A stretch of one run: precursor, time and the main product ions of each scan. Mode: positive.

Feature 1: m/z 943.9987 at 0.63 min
m/z;Int.
498.9687;20
509.0802;20
529.8319;13
534.0918;19
677.0710;22
775.6634;18
810.6205;18
901.9548;16
901.9966;14
944.0016;100

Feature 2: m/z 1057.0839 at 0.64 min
m/z;Int.
136.0718;55
137.0869;25
301.1508;24
837.6564;31
879.9686;23
930.8132;23
943.9937;100
944.9794;39
945.0357;25
946.0065;28

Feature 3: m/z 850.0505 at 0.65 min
m/z;Int.
132.9841;27
321.9339;25
333.8806;31
451.9643;57
523.9387;31
543.9573;31
564.0151;25
654.9038;38
808.0056;100
809.0128;40

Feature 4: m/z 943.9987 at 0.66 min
m/z;Int.
264.3145;25
433.4774;24
465.0482;28
480.4793;20
520.7812;24
612.7541;23
769.9802;19
800.6996;25
901.9957;26
943.9850;100

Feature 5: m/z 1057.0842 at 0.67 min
m/z;Int.
91.9710;38
136.0828;43
137.0751;31
359.1015;25
587.0125;26
669.8393;27
943.9896;100
944.9634;35
945.0059;25
945.9625;31

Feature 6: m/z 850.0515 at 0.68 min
m/z;Int.
230.9228;24
249.7404;20
254.9729;20
348.9683;19
358.9545;19
652.6995;19
807.8115;22
807.9912;100
809.0129;36
810.0984;22

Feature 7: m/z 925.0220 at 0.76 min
m/z;Int.
321.9315;4
545.9487;3
565.9659;5
677.9768;7
789.9908;8
790.9958;3
922.0092;100
923.0126;33

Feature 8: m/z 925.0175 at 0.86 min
m/z;Int.
321.9261;4
565.9665;6
657.9608;3
677.9762;12
678.9719;4
789.9869;11
790.9869;3
922.0105;100
923.0089;42

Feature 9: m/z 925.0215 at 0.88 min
m/z;Int.
247.9365;3
321.9311;3
565.9659;8
677.9766;11
789.9873;14
790.9785;4
922.0090;100
923.0087;37

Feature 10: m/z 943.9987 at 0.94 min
m/z;Int.
133.1080;14
336.8692;14
414.2897;11
480.4796;12
498.0930;12
522.8319;11
536.7580;13
558.9874;11
745.6281;12
943.9906;100

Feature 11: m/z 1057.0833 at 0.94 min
m/z;Int.
136.0721;45
137.0821;26
139.0160;31
739.0558;26
789.9713;22
812.5706;21
905.0292;23
943.9816;100
944.0255;72
975.9220;21

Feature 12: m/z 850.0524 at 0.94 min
m/z;Int.
250.9150;17
359.9471;17
451.9589;17
524.0112;17
524.9639;19
563.9857;19
583.9778;20
675.9934;22
808.0004;100
808.9879;17

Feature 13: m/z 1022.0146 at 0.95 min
m/z;Int.
510.1088;23
553.3082;23
621.6843;20
773.2038;26
881.9825;30
943.9956;100
944.9949;36
971.6428;21
1002.0276;21
1005.9818;21

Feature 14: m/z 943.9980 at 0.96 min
m/z;Int.
167.0701;74
342.8278;75
451.4960;75
593.8464;61
602.8334;100
707.6685;72
709.3054;65
749.3774;70
781.9617;67
902.0055;81

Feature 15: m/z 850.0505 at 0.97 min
m/z;Int.
78.0896;13
153.0015;13
234.9691;14
411.9476;13
451.9570;15
472.2914;14
593.9822;13
804.7936;12
808.0070;100
808.9994;14

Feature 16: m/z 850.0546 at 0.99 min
m/z;Int.
155.9822;21
164.9875;21
246.9082;25
317.9463;21
523.9515;20
535.1954;23
675.9755;42
806.0359;22
807.9985;100
808.9764;30

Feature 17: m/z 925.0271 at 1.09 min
m/z;Int.
247.9316;3
250.9078;4
341.9344;5
453.9502;4
565.9651;4
677.9691;12
789.9866;13
790.9906;4
922.0073;100
923.0105;33

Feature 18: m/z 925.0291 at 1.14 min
m/z;Int.
545.9677;3
565.9686;5
677.9773;10
678.9778;4
789.9880;11
790.9917;4
922.0109;100
923.0150;35

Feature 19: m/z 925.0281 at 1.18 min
m/z;Int.
321.9298;5
453.9533;4
565.9589;8
677.9778;13
789.9891;17
791.0026;6
922.0087;100
923.0127;42

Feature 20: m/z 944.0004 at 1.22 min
m/z;Int.
318.8520;22
449.3624;21
480.4837;27
480.9899;27
498.4747;25
507.9261;27
756.6788;22
796.6892;22
903.0060;25
943.9895;100

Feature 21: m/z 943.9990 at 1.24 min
m/z;Int.
114.1247;100
386.4610;77
499.4976;84
663.4111;79
699.1908;95
751.8036;79
753.7968;86
755.8801;84
765.5578;88
798.6683;98

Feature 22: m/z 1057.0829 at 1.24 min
m/z;Int.
82.9340;14
136.0735;45
540.3189;15
567.9542;14
602.3055;13
795.6563;15
897.9360;15
943.9891;100
945.0231;17
1051.5195;14

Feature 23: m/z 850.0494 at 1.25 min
m/z;Int.
227.9324;35
249.9072;29
256.9695;29
373.2996;28
543.9520;27
563.9485;29
667.1638;30
807.9906;100
808.0795;28
808.9871;32

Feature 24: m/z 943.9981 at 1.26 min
m/z;Int.
374.9974;20
451.9611;16
498.9817;16
524.7997;15
679.9426;18
725.1246;23
784.6909;18
791.8489;16
860.3008;17
943.9911;100

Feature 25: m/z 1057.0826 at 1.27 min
m/z;Int.
136.0717;100
137.0786;19
874.5918;20
915.5917;18
939.5587;17
943.7178;21
943.9871;65
944.9849;33
945.0320;26
1039.9489;16

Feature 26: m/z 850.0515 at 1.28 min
m/z;Int.
173.9856;16
319.9363;20
461.0099;18
543.9724;16
563.9958;20
581.7734;19
655.9377;18
667.8271;16
807.9979;100
809.0014;30

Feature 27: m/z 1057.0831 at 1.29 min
m/z;Int.
136.0744;77
489.8875;28
676.3717;23
718.7825;31
883.9046;35
943.9887;100
945.0286;49
995.9721;26
1039.9220;28
1048.0640;30

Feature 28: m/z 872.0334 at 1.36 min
m/z;Int.
107.9655;35
263.9135;52
338.8556;34
418.8880;22
422.1081;26
471.8933;38
483.5426;5
829.9836;100
830.9756;25

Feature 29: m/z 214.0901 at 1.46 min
m/z;Int.
104.9611;20
107.0822;16
136.0746;100
190.9836;15

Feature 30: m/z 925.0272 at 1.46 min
m/z;Int.
247.9299;4
250.9112;3
321.9335;4
341.9360;4
454.9470;3
565.9650;4
677.9774;16
789.9946;11
922.0093;100
923.0162;36

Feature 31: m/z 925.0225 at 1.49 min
m/z;Int.
247.9351;4
321.9288;4
453.9532;4
545.9600;4
565.9641;5
677.9753;11
789.9922;10
790.9841;4
922.0074;100
923.0147;29

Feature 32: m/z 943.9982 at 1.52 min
m/z;Int.
214.9906;18
424.4707;20
442.4909;16
452.0117;22
657.9831;16
677.9685;18
752.9279;18
927.4210;14
940.9865;17
943.9860;100

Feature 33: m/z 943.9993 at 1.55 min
m/z;Int.
238.9180;76
421.9854;82
480.4839;89
489.4777;70
498.5060;100
545.9962;70
561.1868;93
583.2623;70
607.8228;91
928.3487;69

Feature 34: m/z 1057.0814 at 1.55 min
m/z;Int.
136.0741;41
549.7277;15
664.6727;17
675.9884;17
676.7596;17
685.9603;17
898.3235;16
921.9923;20
943.9756;100
944.9979;66

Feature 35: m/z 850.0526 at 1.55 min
m/z;Int.
175.9891;18
245.9352;27
353.2047;17
384.8272;19
403.2722;18
574.9240;18
582.0037;20
675.9876;30
808.0065;100
808.9975;27

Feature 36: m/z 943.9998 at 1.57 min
m/z;Int.
187.0053;22
365.0892;18
404.4682;30
516.5705;23
592.2079;31
657.9731;19
677.9822;24
708.0123;17
902.0020;21
944.0045;100

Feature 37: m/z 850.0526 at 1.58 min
m/z;Int.
130.9674;38
147.0076;36
175.9944;35
246.9271;44
329.9860;32
359.9470;32
452.9334;42
675.9792;63
807.9999;100
809.0099;61

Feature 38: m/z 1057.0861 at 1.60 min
m/z;Int.
136.0758;52
277.9632;16
473.9495;16
595.1858;15
790.0021;15
837.6274;17
943.9849;100
945.0023;21
1009.2293;15
1040.0056;15

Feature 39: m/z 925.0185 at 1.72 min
m/z;Int.
545.9599;3
565.9607;4
677.9786;9
678.9874;4
789.9916;12
790.9856;3
922.0113;100
923.0136;36

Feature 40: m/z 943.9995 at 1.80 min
m/z;Int.
133.9842;12
154.0964;12
348.9832;12
395.9754;14
565.9399;13
592.0141;13
700.8598;19
721.1692;14
940.9926;12
943.9980;100

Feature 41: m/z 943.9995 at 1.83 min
m/z;Int.
187.0679;12
324.9366;15
358.9810;15
388.4001;16
442.9810;14
627.3990;16
630.7086;12
648.2075;15
650.7537;15
943.9900;100

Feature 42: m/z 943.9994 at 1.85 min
m/z;Int.
424.9915;24
442.9975;19
499.4928;22
595.0832;16
741.3022;16
860.0550;16
902.9977;22
917.9352;19
941.4440;21
943.9961;100

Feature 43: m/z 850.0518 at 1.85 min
m/z;Int.
149.9468;15
245.9209;21
256.9821;19
266.9288;22
353.9830;18
543.9516;24
544.9362;16
563.9623;21
808.0025;100
809.0038;55

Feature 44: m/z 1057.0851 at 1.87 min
m/z;Int.
134.9697;28
136.0753;62
137.0750;22
526.5057;33
566.8348;23
722.7784;19
921.9977;20
943.9973;100
944.9871;35
1009.9299;20

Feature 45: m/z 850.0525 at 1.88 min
m/z;Int.
166.0193;15
237.0418;16
300.9397;15
323.8610;17
441.9910;15
523.9560;15
579.7344;16
580.7028;16
675.9884;23
808.0051;100

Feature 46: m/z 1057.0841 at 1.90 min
m/z;Int.
136.0729;100
139.0300;19
366.1128;19
537.0021;19
750.7832;23
805.6691;20
938.6984;27
943.8276;21
944.0031;87
944.9833;34

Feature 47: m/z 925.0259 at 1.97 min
m/z;Int.
321.9254;4
453.9468;4
565.9609;6
677.9745;5
789.9916;13
790.9990;4
922.0111;100
923.0128;30

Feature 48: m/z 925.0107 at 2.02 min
m/z;Int.
433.9387;4
565.9629;5
677.9744;9
789.9897;12
790.9926;4
922.0120;100
923.0146;29

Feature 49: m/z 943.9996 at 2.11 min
m/z;Int.
47.9879;23
140.9305;23
424.4875;25
516.7021;23
582.7775;18
664.7451;18
808.0104;22
902.0983;22
932.3562;18
944.0000;100

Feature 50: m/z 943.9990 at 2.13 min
m/z;Int.
395.4767;11
412.7719;12
424.9630;15
442.4827;16
571.0937;12
578.0732;16
682.9976;13
804.0093;15
942.2938;10
943.9905;100

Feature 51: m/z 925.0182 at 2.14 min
m/z;Int.
545.9564;4
565.9622;5
677.9764;11
789.9940;11
790.9883;4
922.0116;100
923.0082;28

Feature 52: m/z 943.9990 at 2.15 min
m/z;Int.
388.4785;20
392.0761;20
395.4766;20
442.9936;26
498.4971;21
508.0161;24
516.5207;23
594.2341;19
781.5995;21
943.9904;100

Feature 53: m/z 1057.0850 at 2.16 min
m/z;Int.
136.0723;97
137.0821;22
207.1062;23
309.1048;33
455.8281;22
542.8658;24
631.8337;22
943.9844;100
945.0112;62
945.9901;40

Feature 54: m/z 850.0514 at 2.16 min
m/z;Int.
328.9600;23
330.9194;22
353.0140;22
384.2652;20
439.9951;20
523.9462;20
598.2629;23
668.1716;22
675.9957;29
808.0021;100

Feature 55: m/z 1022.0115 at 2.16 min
m/z;Int.
255.3067;34
332.9718;46
560.4987;45
701.8930;35
740.7284;32
816.7171;57
943.9193;47
943.9523;65
943.9998;100
945.0999;32

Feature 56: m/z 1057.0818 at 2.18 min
m/z;Int.
125.0723;17
136.0721;66
137.0728;16
392.9161;20
718.0515;18
798.6570;18
834.4448;17
943.9896;100
944.9747;22
993.9733;21

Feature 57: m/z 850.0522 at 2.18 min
m/z;Int.
162.9082;15
221.9566;17
227.9265;16
307.9687;17
459.9379;16
552.0027;15
675.9763;19
807.9964;100
808.9832;25
809.0302;24

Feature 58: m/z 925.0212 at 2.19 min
m/z;Int.
321.9275;6
565.9629;4
677.9756;14
678.9711;4
789.9913;14
790.9943;5
922.0093;100
923.0129;36

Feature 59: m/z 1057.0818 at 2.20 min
m/z;Int.
107.9696;19
136.0766;89
141.0934;25
696.1312;17
708.7592;15
943.3265;17
943.9944;100
944.9749;36
945.9639;13
977.9622;20

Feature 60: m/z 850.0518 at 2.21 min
m/z;Int.
138.1514;15
175.9865;13
235.9433;20
247.9853;15
348.9870;14
437.9478;14
451.9489;13
543.9705;21
807.9906;100
808.9957;19

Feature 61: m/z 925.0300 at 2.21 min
m/z;Int.
341.9357;3
453.9523;5
565.9606;5
566.9526;4
677.9720;11
789.9896;21
790.9834;3
922.0092;100
923.0073;32

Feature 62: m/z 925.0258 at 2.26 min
m/z;Int.
321.9295;3
565.9616;4
677.9791;6
789.9906;11
790.9888;5
922.0095;100
923.0126;35
925.0164;3

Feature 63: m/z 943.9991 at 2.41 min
m/z;Int.
131.0038;22
322.8734;22
424.7578;19
480.4837;22
498.5103;20
507.9890;19
623.2332;23
717.1501;20
861.3982;31
943.9857;100

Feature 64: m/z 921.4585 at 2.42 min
m/z;Int.
321.9340;15
341.9315;20
453.9505;28
454.9301;15
545.9598;13
565.9630;34
677.9751;58
678.9836;14
789.9863;100
790.9958;17

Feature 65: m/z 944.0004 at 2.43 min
m/z;Int.
189.0165;11
424.9669;13
433.4815;10
442.4876;13
507.5225;9
554.0148;13
662.1553;17
763.6592;11
814.8976;10
943.9950;100

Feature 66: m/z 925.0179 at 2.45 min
m/z;Int.
321.9213;3
433.9424;4
565.9594;7
677.9746;9
678.9629;3
789.9882;10
790.9871;4
922.0103;100
923.0085;31

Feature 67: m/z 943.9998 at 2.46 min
m/z;Int.
284.0719;17
389.8605;18
451.4745;17
480.4751;20
578.0060;20
711.3259;19
734.7764;21
789.9630;19
829.8342;19
943.9929;100

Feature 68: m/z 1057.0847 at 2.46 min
m/z;Int.
115.0920;18
136.0749;34
154.0816;18
163.0555;17
491.0332;20
707.8745;20
944.0009;100
945.0239;18
945.9566;24
946.0121;18

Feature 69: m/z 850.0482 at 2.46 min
m/z;Int.
299.9463;15
342.9160;15
431.9498;17
468.1393;20
648.9981;16
655.9834;16
698.7117;15
807.9993;100
808.3660;15
809.0036;23

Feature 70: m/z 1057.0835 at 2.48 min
m/z;Int.
136.0738;66
496.8630;13
805.4429;11
941.7007;13
943.6072;13
943.9776;100
944.0903;12
945.0003;49
1019.9739;14
1021.9708;12

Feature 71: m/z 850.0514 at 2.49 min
m/z;Int.
134.0280;18
317.9357;13
342.7206;13
471.9645;14
510.8189;12
545.9635;12
677.0546;14
695.9681;12
808.0014;100
808.9990;19

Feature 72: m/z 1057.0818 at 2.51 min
m/z;Int.
56.0090;12
133.9773;13
134.9720;14
136.0747;44
697.7017;13
778.6140;13
845.6348;12
943.9969;100
944.9515;14
945.0023;22

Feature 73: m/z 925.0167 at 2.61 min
m/z;Int.
321.9315;4
453.9484;3
565.9662;8
677.9745;10
678.9741;5
789.9918;9
790.9879;4
922.0108;100
923.0157;51

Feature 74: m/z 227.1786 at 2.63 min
m/z;Int.
95.0872;11
114.0919;100
114.1247;13
125.9061;10
142.9006;7
151.0676;14
166.9645;10
171.0031;12
185.0996;10
213.9734;10

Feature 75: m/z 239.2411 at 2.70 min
m/z;Int.
101.9481;40
134.9813;37
143.9899;40
147.0172;43
148.9517;29
167.0005;32
170.0511;100
186.0186;29
188.0655;27
227.0888;43

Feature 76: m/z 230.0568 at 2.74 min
m/z;Int.
115.0920;20
116.0018;56
117.0476;26
118.0003;39
143.0108;32
161.0254;33
163.0097;23
163.0428;21
171.0064;100
173.0046;23

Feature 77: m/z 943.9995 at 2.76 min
m/z;Int.
133.9772;35
382.1416;32
388.2115;39
391.0795;38
444.9852;35
498.9946;36
507.4955;35
705.0651;32
898.9374;41
943.9941;100

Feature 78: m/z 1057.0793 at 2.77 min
m/z;Int.
136.0741;82
146.9955;24
154.0864;29
161.0210;26
373.8340;32
478.9099;30
833.8691;30
941.9569;26
943.9907;100
944.9850;26

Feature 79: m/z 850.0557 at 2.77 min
m/z;Int.
135.0043;22
181.0601;22
216.9618;26
278.9094;26
300.8154;25
411.9309;25
563.9589;43
585.7881;23
675.9919;29
808.0052;100

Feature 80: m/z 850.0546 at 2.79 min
m/z;Int.
464.9752;16
466.8697;17
488.8304;16
516.9594;16
543.9597;31
638.0974;21
800.9586;16
807.9941;100
808.0715;25
809.0057;24

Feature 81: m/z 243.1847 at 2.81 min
m/z;Int.
102.0918;100
110.0935;25
123.1195;45
124.1245;25
128.1041;24
145.0461;62
162.0759;28
184.1692;27
198.9309;24
202.1085;54

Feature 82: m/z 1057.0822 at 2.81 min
m/z;Int.
128.0613;35
136.0740;50
390.8985;23
594.8308;24
851.7462;25
897.9354;30
921.9966;25
943.9778;100
945.0073;39
1050.5640;23

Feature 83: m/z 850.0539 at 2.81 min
m/z;Int.
190.0111;23
236.9531;22
451.9580;38
543.9637;25
548.9858;21
563.9664;30
618.7694;22
631.0533;21
807.9915;100
809.0013;34

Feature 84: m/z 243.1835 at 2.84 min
m/z;Int.
102.0909;100
119.0846;30
123.1145;38
131.1564;28
131.9988;9
140.9090;31
145.0474;37
156.9731;34
202.1013;37
203.1071;22

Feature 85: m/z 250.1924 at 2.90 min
m/z;Int.
87.0195;49
99.0482;48
116.1057;100
120.0596;53
123.1157;67
142.1212;52
145.0496;48
146.0535;54
184.0935;59
202.1062;46

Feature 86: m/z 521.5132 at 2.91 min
m/z;Int.
123.1189;95
184.1692;79
234.9079;86
305.1533;76
311.1409;86
386.2964;86
390.8316;100
409.2491;79
411.9956;81
474.9460;90

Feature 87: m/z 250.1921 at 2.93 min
m/z;Int.
93.0717;36
95.0832;40
102.0928;64
116.1089;100
118.9674;43
120.0705;46
123.1178;65
124.1210;39
133.9842;44
180.9316;41

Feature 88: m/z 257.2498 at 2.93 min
m/z;Int.
75.0505;53
102.0874;73
103.0947;52
123.1174;77
126.0572;100
128.1086;42
144.0568;43
145.0528;93
171.0629;42
202.1044;49

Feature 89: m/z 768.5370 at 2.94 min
m/z;Int.
139.0159;57
166.1527;53
184.1756;100
202.1050;86
285.1697;48
292.8331;57
302.1986;47
324.0008;44
385.2722;57
388.1920;57

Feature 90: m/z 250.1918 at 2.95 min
m/z;Int.
102.0911;100
116.1071;46
120.0182;14
120.0598;34
123.1164;45
124.1235;20
145.0496;19
192.9772;13
198.9421;12
203.1270;14

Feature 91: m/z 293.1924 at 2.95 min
m/z;Int.
102.0902;100
109.9557;25
123.1178;77
130.8921;21
145.0480;63
193.1332;24
202.1072;77
203.1140;25
211.9025;19
269.9124;23

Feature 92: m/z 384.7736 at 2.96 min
m/z;Int.
52.9811;22
102.0923;100
124.1191;21
129.0972;22
145.0488;40
146.0583;19
193.1321;22
202.1069;48
302.1943;20
341.2299;20

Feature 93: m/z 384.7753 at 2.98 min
m/z;Int.
102.0918;100
110.1019;19
123.1214;30
128.1041;23
183.1120;24
202.1055;22
235.0513;28
302.2152;21
315.2373;24
324.2230;20

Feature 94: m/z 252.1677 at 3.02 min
m/z;Int.
101.0247;32
102.0930;100
113.9590;31
119.0848;30
120.0584;52
123.0594;31
145.0632;34
160.9101;30
180.9345;29
198.9283;32

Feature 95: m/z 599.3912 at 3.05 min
m/z;Int.
56.0493;37
184.1713;100
185.0916;38
202.1061;34
216.1217;68
284.1839;38
302.1947;34
567.3663;41
567.4422;43
568.3607;43

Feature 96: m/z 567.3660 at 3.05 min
m/z;Int.
145.0518;83
202.1046;100
203.1072;36
228.1189;33
281.9493;36
284.1861;29
339.1196;32
365.2035;33
373.8999;29
485.2797;45

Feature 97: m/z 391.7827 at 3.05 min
m/z;Int.
120.0598;26
121.0256;25
124.1192;28
126.9804;23
145.0478;23
149.0273;100
178.8896;23
197.0184;22
202.1073;29
280.1376;26

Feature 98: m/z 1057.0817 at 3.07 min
m/z;Int.
136.0764;28
157.0131;24
209.1189;24
223.0966;24
300.9399;26
430.9041;20
519.4651;22
943.9923;100
945.0006;33
945.9957;27

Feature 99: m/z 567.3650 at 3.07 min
m/z;Int.
123.1212;32
202.1073;100
210.1044;17
228.1252;18
325.2166;21
395.4687;18
485.2849;32
503.3168;18
538.5484;20
567.3575;56

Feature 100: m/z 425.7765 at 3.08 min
m/z;Int.
123.1157;35
145.0492;56
181.0682;17
184.1324;47
187.9291;19
202.1069;100
284.1841;18
284.6895;51
285.1817;20
384.7397;22

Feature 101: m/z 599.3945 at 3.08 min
m/z;Int.
102.0920;100
202.1107;35
216.1249;77
245.1695;35
302.1972;31
306.8763;30
385.2592;43
387.9766;31
567.3517;73
599.3889;85

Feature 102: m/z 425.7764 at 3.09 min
m/z;Int.
123.1182;35
140.9989;24
143.0957;37
145.0482;49
162.1140;24
184.1356;44
202.1089;100
228.1256;26
243.1542;24
284.1783;40

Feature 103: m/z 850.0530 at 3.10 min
m/z;Int.
166.1554;28
202.1086;34
267.0460;24
284.1863;31
327.2296;24
564.0004;26
675.9855;36
806.6128;26
808.0065;100
808.9996;24

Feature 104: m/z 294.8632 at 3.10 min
m/z;Int.
99.0480;24
123.1198;33
143.0972;53
145.0497;100
159.0647;33
169.0973;23
202.1074;89
216.1231;61
227.1387;32
241.1473;24

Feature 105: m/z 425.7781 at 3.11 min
m/z;Int.
123.1173;67
145.0505;100
177.1210;59
180.0066;44
184.1329;80
202.1076;86
203.0675;47
284.1994;43
285.1768;44
324.2195;54

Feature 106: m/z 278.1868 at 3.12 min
m/z;Int.
70.0470;43
99.0526;57
140.1473;41
145.0479;100
170.9641;37
178.9108;41
202.1073;100
207.1377;52
216.1171;60
234.9458;40

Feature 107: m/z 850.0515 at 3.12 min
m/z;Int.
169.1059;27
202.1108;37
245.9305;27
282.9225;27
359.9394;26
563.9459;55
675.9811;40
676.9720;26
808.0007;100
809.0146;29

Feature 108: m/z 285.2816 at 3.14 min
m/z;Int.
53.0608;32
80.8931;30
99.0400;37
102.0889;48
123.1201;38
143.0872;38
145.0525;100
202.1120;58
228.1226;29
271.1597;47

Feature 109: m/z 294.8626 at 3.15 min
m/z;Int.
99.0459;77
101.0246;32
102.0921;73
120.0619;32
123.1121;44
131.0425;32
139.1145;29
145.0479;100
159.0636;49
202.1080;75

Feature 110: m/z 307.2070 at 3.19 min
m/z;Int.
93.0545;27
99.0420;51
101.0260;24
102.0893;37
116.0441;24
116.1078;100
123.1161;73
124.1125;26
145.0515;63
202.1078;60

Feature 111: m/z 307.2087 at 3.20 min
m/z;Int.
99.0447;31
100.0428;17
102.0927;45
115.0395;19
116.1080;72
123.1180;100
145.0492;63
159.0666;28
202.1081;55
216.1223;19

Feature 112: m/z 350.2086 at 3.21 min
m/z;Int.
99.0431;17
123.1166;39
143.0982;28
145.0515;28
159.0644;22
162.0724;16
202.1086;100
203.1087;15
216.1240;26
228.1294;13

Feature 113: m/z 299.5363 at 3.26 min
m/z;Int.
102.0887;37
103.0754;44
116.1061;35
123.1191;50
145.0526;78
146.0560;37
156.8934;40
184.0210;40
202.1103;100
216.1203;73

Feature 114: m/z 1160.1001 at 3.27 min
m/z;Int.
78.9343;17
166.1606;16
202.2034;21
237.1555;19
239.0906;100
241.0713;57
368.8406;23
850.6202;21
921.9805;23
981.5444;19

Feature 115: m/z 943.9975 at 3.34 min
m/z;Int.
135.0090;34
186.9835;33
218.0833;42
359.8940;32
393.6816;36
442.4784;45
454.8469;35
480.9812;41
836.6362;32
943.9858;100

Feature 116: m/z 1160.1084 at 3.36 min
m/z;Int.
181.0506;12
239.0901;100
240.0951;27
241.0742;23
241.1380;13
259.0698;16
339.2403;11
589.3923;12
886.5924;12
896.3380;12

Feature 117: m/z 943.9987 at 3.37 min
m/z;Int.
134.9975;74
166.1580;83
329.2345;72
400.7343;98
424.4626;100
545.7638;76
641.3647;81
724.7227;69
735.3702;72
921.0801;74

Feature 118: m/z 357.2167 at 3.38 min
m/z;Int.
121.0620;27
123.1173;24
143.0931;63
145.0500;25
156.1004;24
162.0709;21
202.1090;100
216.1240;49
217.1222;34
324.2069;22

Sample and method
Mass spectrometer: maXis
Preparation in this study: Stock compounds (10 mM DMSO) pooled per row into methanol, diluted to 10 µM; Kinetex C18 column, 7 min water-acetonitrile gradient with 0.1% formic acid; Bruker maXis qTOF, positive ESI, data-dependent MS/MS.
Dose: 10 µM
Extract: methanol
Run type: standard
Dataset: NIH Pharmacologically Active Library
